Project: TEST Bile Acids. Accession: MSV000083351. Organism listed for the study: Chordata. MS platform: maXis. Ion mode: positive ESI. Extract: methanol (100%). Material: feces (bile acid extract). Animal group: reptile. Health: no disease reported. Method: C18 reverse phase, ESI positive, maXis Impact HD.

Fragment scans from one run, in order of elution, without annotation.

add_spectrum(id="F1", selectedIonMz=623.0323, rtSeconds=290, ms2={269.9354: 0.039, 287.9484: 0.040, 289.9437: 0.066, 290.9274: 0.038, 291.9390: 0.042, 329.9590: 0.039, 331.9532: 0.103, 333.9501: 0.038, 351.9592: 0.082, 353.9545: 0.049, 373.9641: 0.041, 393.9711: 0.201, 395.9669: 0.039, 413.9764: 0.144, 415.9720: 0.122, 455.9863: 0.201, 457.9818: 0.054, 475.9944: 0.216, 477.9897: 0.385, 540.0059: 1.000, 541.0084: 0.101, 558.0164: 0.342, 623.0314: 0.995})

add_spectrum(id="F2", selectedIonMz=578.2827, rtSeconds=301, ms2={121.1003: 0.032, 132.1042: 0.037, 145.0593: 0.037, 148.0023: 0.091, 163.9819: 0.027, 193.0418: 0.028, 287.1615: 0.027, 406.1815: 0.028, 411.1948: 0.070, 412.2153: 0.037, 417.2756: 0.029, 429.2078: 0.088, 435.2628: 0.028, 476.1559: 0.033, 524.2785: 0.042, 542.2912: 0.049, 543.2957: 0.031, 544.3040: 0.029, 547.2812: 0.028, 560.2753: 0.143, 561.2721: 0.042, 576.2462: 0.115, 578.2809: 1.000})

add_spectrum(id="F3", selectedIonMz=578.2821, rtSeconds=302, ms2={147.1209: 0.038, 149.0714: 0.041, 157.0993: 0.058, 235.1772: 0.037, 309.0111: 0.040, 322.1247: 0.037, 352.9887: 0.044, 353.0863: 0.039, 357.2722: 0.085, 384.1387: 0.048, 411.1997: 0.093, 412.1999: 0.038, 429.2141: 0.096, 483.2739: 0.039, 486.2358: 0.040, 486.3072: 0.046, 522.3248: 0.036, 526.2916: 0.053, 527.3075: 0.043, 539.2481: 0.036, 543.2708: 0.036, 544.3093: 0.040, 545.3175: 0.054, 560.2760: 0.083, 561.2742: 0.058, 562.3154: 0.056, 576.2446: 0.217, 578.2834: 1.000})

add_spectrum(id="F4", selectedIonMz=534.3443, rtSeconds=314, ms2={105.0691: 0.044, 133.1024: 0.092, 145.1016: 0.057, 147.1151: 0.079, 159.1189: 0.090, 161.1319: 0.049, 199.1479: 0.073, 213.1634: 0.044, 231.1703: 0.066, 241.1916: 0.056, 245.1869: 0.059, 253.1962: 0.069, 255.2121: 0.167, 275.2347: 0.042, 289.2508: 0.098, 301.1460: 0.042, 329.1814: 0.045, 365.3176: 0.169, 369.2147: 0.118, 383.3307: 0.650, 384.3322: 0.142, 401.3406: 1.000, 402.3428: 0.472, 454.3942: 0.086, 463.2869: 0.580, 464.2943: 0.174, 465.2793: 0.042, 481.2959: 0.179})

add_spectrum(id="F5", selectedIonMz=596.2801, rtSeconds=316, ms2={151.9825: 0.040, 365.3196: 0.064, 407.1547: 0.053, 437.2317: 0.080, 457.2916: 0.050, 533.3405: 0.043, 537.2448: 0.062, 544.2366: 0.075, 555.2602: 0.150, 556.2644: 0.077, 558.2242: 0.095, 558.2704: 0.076, 559.2413: 0.059, 560.2488: 1.000, 561.2516: 0.360, 561.3036: 0.071, 562.2455: 0.126, 573.2783: 0.457, 574.2794: 0.123, 575.2694: 0.055, 577.2592: 0.051, 578.2589: 0.299, 579.2645: 0.171, 580.2282: 0.041, 580.2634: 0.068, 591.2901: 0.040, 593.3894: 0.060, 596.2724: 0.129})

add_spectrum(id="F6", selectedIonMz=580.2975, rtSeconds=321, ms2={148.0044: 0.015, 229.1886: 0.011, 255.2111: 0.011, 263.1288: 0.009, 415.4619: 0.008, 437.1998: 0.013, 449.2240: 0.007, 519.2767: 0.007, 521.2349: 0.009, 528.3179: 0.026, 529.3171: 0.012, 544.2793: 0.098, 545.2806: 0.027, 546.2695: 0.007, 558.2529: 0.007, 560.2555: 0.034, 561.2500: 0.020, 561.3080: 0.008, 562.2848: 0.140, 563.2918: 0.030, 564.3068: 0.007, 565.2746: 0.009, 578.2609: 0.019, 580.2982: 1.000})

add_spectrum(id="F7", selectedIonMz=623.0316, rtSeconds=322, ms2={287.9466: 0.040, 289.9427: 0.054, 331.9526: 0.108, 333.9493: 0.036, 351.9583: 0.069, 373.9645: 0.045, 393.9705: 0.214, 395.9659: 0.040, 413.9761: 0.126, 415.9726: 0.134, 455.9876: 0.174, 457.9836: 0.062, 475.9924: 0.229, 477.9889: 0.360, 540.0057: 0.925, 541.0078: 0.101, 558.0161: 0.293, 559.0197: 0.035, 623.0311: 1.000})

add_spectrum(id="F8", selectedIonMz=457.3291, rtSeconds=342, ms2={109.0683: 0.027, 118.0897: 0.031, 127.0811: 0.039, 256.8963: 0.027, 284.3001: 0.028, 326.8129: 0.030, 335.0937: 0.030, 351.1224: 0.116, 436.2008: 0.031, 457.3286: 1.000})

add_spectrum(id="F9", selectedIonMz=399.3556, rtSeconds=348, ms2={113.9657: 0.048, 115.9595: 0.219, 131.9730: 0.148, 133.9696: 0.259, 151.9803: 0.176, 204.9734: 0.051, 212.9207: 0.029, 228.9680: 0.028, 247.9294: 0.113, 265.9491: 0.031, 268.9282: 0.036, 286.9380: 0.034, 291.9424: 0.039, 295.9716: 0.030, 296.1149: 0.031, 296.2931: 1.000, 297.2982: 0.146, 298.2982: 0.031, 311.9553: 0.026, 313.9398: 0.035, 331.9525: 0.028, 333.9469: 0.042, 349.9615: 0.026, 351.9591: 0.061, 353.9604: 0.034, 353.9962: 0.027, 373.9684: 0.058, 391.9679: 0.027})

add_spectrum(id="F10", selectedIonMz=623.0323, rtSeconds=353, ms2={287.9468: 0.039, 289.9423: 0.075, 290.9274: 0.036, 291.9390: 0.041, 329.9582: 0.035, 331.9531: 0.116, 351.9611: 0.074, 353.9559: 0.052, 373.9650: 0.041, 393.9690: 0.222, 395.9673: 0.035, 413.9756: 0.146, 415.9717: 0.138, 416.9631: 0.034, 455.9882: 0.181, 457.9839: 0.064, 475.9937: 0.220, 477.9884: 0.372, 478.9892: 0.050, 540.0058: 1.000, 541.0090: 0.108, 558.0175: 0.302, 559.0185: 0.055, 623.0317: 0.905})

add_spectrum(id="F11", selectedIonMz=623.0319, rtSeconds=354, ms2={269.9377: 0.036, 287.9475: 0.036, 289.9439: 0.064, 331.9542: 0.100, 333.9494: 0.052, 351.9624: 0.077, 353.9543: 0.049, 373.9618: 0.042, 393.9708: 0.198, 395.9666: 0.040, 413.9768: 0.138, 415.9734: 0.109, 455.9873: 0.183, 457.9814: 0.052, 475.9937: 0.210, 477.9891: 0.357, 478.9843: 0.043, 540.0058: 0.954, 541.0112: 0.097, 558.0154: 0.303, 559.0179: 0.051, 623.0317: 1.000})

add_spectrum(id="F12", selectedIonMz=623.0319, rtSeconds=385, ms2={269.9359: 0.042, 287.9482: 0.048, 289.9435: 0.068, 290.9270: 0.034, 329.9575: 0.040, 331.9548: 0.107, 333.9472: 0.044, 351.9604: 0.075, 353.9556: 0.055, 373.9645: 0.042, 393.9704: 0.211, 395.9663: 0.038, 413.9756: 0.130, 415.9725: 0.126, 455.9875: 0.170, 457.9825: 0.060, 475.9948: 0.195, 477.9897: 0.349, 478.9899: 0.043, 540.0061: 0.954, 541.0096: 0.117, 558.0156: 0.324, 559.0208: 0.045, 623.0316: 1.000})

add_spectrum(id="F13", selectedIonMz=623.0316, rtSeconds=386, ms2={269.9359: 0.044, 287.9487: 0.041, 289.9434: 0.062, 290.9276: 0.036, 291.9408: 0.039, 331.9550: 0.093, 333.9512: 0.039, 349.9661: 0.035, 351.9591: 0.091, 353.9558: 0.045, 373.9657: 0.041, 393.9703: 0.232, 413.9769: 0.137, 415.9724: 0.130, 455.9892: 0.208, 457.9821: 0.067, 475.9949: 0.240, 477.9893: 0.376, 478.9854: 0.046, 540.0061: 0.965, 541.0082: 0.113, 558.0172: 0.326, 559.0195: 0.047, 623.0324: 1.000})

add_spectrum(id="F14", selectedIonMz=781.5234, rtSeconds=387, ms2={285.0411: 0.054, 444.0131: 0.046, 471.3348: 0.059, 472.3397: 0.059, 622.0415: 0.050, 781.5265: 1.000})

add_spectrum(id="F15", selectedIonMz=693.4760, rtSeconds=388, ms2={133.0846: 0.011, 184.0816: 0.009, 185.0791: 0.010, 239.1592: 0.012, 251.1169: 0.009, 287.9635: 0.009, 473.0468: 0.011, 477.9771: 0.008, 602.0256: 0.033, 622.0299: 0.011, 629.0781: 0.013, 649.1413: 0.008, 693.4753: 1.000})

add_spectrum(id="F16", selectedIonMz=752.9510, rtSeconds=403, ms2={212.9963: 0.403, 248.9182: 0.360, 508.9718: 0.376, 520.0156: 0.640, 540.0120: 1.000, 619.9861: 0.462, 730.9345: 0.667, 731.9490: 0.635})

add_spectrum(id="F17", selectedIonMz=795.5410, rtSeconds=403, ms2={309.2016: 0.029, 455.9998: 0.023, 540.0089: 0.055, 582.0121: 0.025, 602.0179: 0.052, 622.0214: 0.028, 689.9226: 0.025, 691.9251: 0.023, 693.9462: 0.033, 711.9175: 0.057, 713.9124: 0.038, 729.9424: 0.107, 731.9346: 0.068, 734.9466: 0.024, 747.9502: 0.039, 749.9495: 0.036, 795.5419: 1.000})

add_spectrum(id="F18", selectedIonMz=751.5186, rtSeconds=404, ms2={129.0505: 0.010, 160.1097: 0.009, 184.0727: 0.016, 210.9687: 0.009, 215.9976: 0.011, 279.0145: 0.009, 335.2495: 0.010, 477.9828: 0.010, 522.0002: 0.009, 540.0082: 0.019, 602.0250: 0.013, 653.9349: 0.009, 709.9541: 0.011, 711.9289: 0.012, 729.9288: 0.015, 751.5178: 1.000})

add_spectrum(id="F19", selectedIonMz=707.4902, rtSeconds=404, ms2={184.0731: 0.032, 185.0782: 0.014, 622.0380: 0.027, 644.0145: 0.028, 707.4910: 1.000})

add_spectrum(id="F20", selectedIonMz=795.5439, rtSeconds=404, ms2={151.9808: 0.027, 158.9673: 0.027, 251.0715: 0.027, 267.1774: 0.028, 357.0269: 0.029, 540.0060: 0.070, 541.0281: 0.032, 602.0405: 0.073, 665.0259: 0.029, 689.9365: 0.033, 691.9298: 0.038, 709.9189: 0.041, 711.9134: 0.048, 711.9919: 0.032, 712.9336: 0.033, 713.9230: 0.064, 727.9440: 0.040, 729.9310: 0.170, 731.9261: 0.060, 747.9453: 0.026, 749.9324: 0.035, 795.5449: 1.000})

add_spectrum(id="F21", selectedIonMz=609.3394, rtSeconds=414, ms2={301.1334: 0.016, 311.2612: 0.016, 319.1546: 0.017, 347.1992: 0.016, 375.2234: 0.016, 431.0588: 0.016, 607.3292: 0.019, 609.3389: 1.000})

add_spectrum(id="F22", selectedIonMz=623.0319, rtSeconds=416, ms2={125.9913: 0.047, 274.9307: 0.036, 287.9482: 0.051, 289.9423: 0.067, 290.9258: 0.046, 291.9384: 0.039, 331.9534: 0.120, 349.9633: 0.036, 351.9600: 0.100, 353.9554: 0.039, 373.9645: 0.052, 393.9692: 0.224, 395.9659: 0.035, 413.9760: 0.175, 415.9714: 0.137, 455.9860: 0.202, 457.9805: 0.057, 475.9927: 0.257, 477.9888: 0.415, 478.9908: 0.057, 540.0057: 1.000, 541.0103: 0.121, 558.0166: 0.331, 559.0165: 0.046, 623.0306: 0.965})

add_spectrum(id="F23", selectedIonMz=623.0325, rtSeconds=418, ms2={287.9451: 0.046, 289.9438: 0.068, 290.9291: 0.038, 331.9532: 0.117, 351.9597: 0.080, 353.9557: 0.045, 373.9662: 0.038, 393.9706: 0.194, 413.9777: 0.136, 415.9726: 0.129, 455.9875: 0.214, 457.9814: 0.070, 475.9930: 0.245, 477.9893: 0.400, 478.9896: 0.041, 540.0057: 1.000, 541.0098: 0.120, 558.0177: 0.314, 623.0327: 0.992})

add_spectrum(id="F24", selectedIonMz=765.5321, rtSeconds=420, ms2={156.9944: 0.037, 185.0771: 0.056, 272.9259: 0.044, 357.2074: 0.040, 401.2122: 0.040, 539.9987: 0.041, 540.9786: 0.041, 602.0336: 0.063, 677.9442: 0.050, 695.9792: 0.054, 697.9587: 0.038, 721.9619: 0.110, 765.5336: 1.000})

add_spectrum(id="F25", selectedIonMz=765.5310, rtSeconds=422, ms2={278.8732: 0.029, 427.0647: 0.036, 529.0123: 0.028, 687.9702: 0.028, 765.5378: 1.000})

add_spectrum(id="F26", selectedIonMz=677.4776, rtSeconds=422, ms2={111.0803: 0.009, 177.1097: 0.012, 184.0751: 0.085, 254.1520: 0.011, 392.9908: 0.009, 481.2458: 0.009, 677.4796: 1.000})

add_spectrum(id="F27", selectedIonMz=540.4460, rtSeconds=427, ms2={99.0768: 0.034, 131.0657: 0.053, 133.0853: 1.000, 175.0999: 0.039, 177.1129: 0.357, 178.1134: 0.061, 191.9992: 0.032, 221.1427: 0.110, 230.2449: 0.038, 239.1446: 0.055, 256.2599: 0.036, 283.1793: 0.087, 311.2927: 0.032, 327.2058: 0.323, 328.2092: 0.096, 457.3497: 0.033, 540.4380: 0.042})

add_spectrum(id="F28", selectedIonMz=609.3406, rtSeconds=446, ms2={132.0760: 0.046, 159.9822: 0.037, 283.2778: 0.041, 285.0121: 0.038, 470.1583: 0.035, 609.3391: 1.000})

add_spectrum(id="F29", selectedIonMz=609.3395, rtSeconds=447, ms2={123.9925: 0.010, 204.0141: 0.010, 212.9753: 0.011, 251.0595: 0.010, 268.1261: 0.010, 282.2982: 0.011, 307.1315: 0.011, 311.1637: 0.052, 311.2981: 0.011, 312.1630: 0.010, 313.2008: 0.011, 323.1472: 0.016, 327.1638: 0.064, 328.1790: 0.015, 329.1802: 0.115, 330.1793: 0.024, 345.1868: 0.014, 347.1866: 0.228, 348.1959: 0.033, 349.1991: 0.014, 365.2050: 0.090, 366.2013: 0.017, 370.1929: 0.011, 370.2281: 0.011, 430.2384: 0.010, 586.4081: 0.011, 607.3220: 0.016, 609.3401: 1.000})

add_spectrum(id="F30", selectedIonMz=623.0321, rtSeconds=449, ms2={289.9442: 0.052, 329.9595: 0.045, 331.9547: 0.106, 351.9597: 0.072, 393.9704: 0.203, 395.9698: 0.043, 413.9755: 0.140, 415.9706: 0.126, 455.9863: 0.202, 457.9815: 0.054, 475.9950: 0.203, 477.9883: 0.383, 478.9851: 0.044, 540.0063: 0.953, 541.0117: 0.114, 558.0168: 0.271, 623.0323: 1.000})
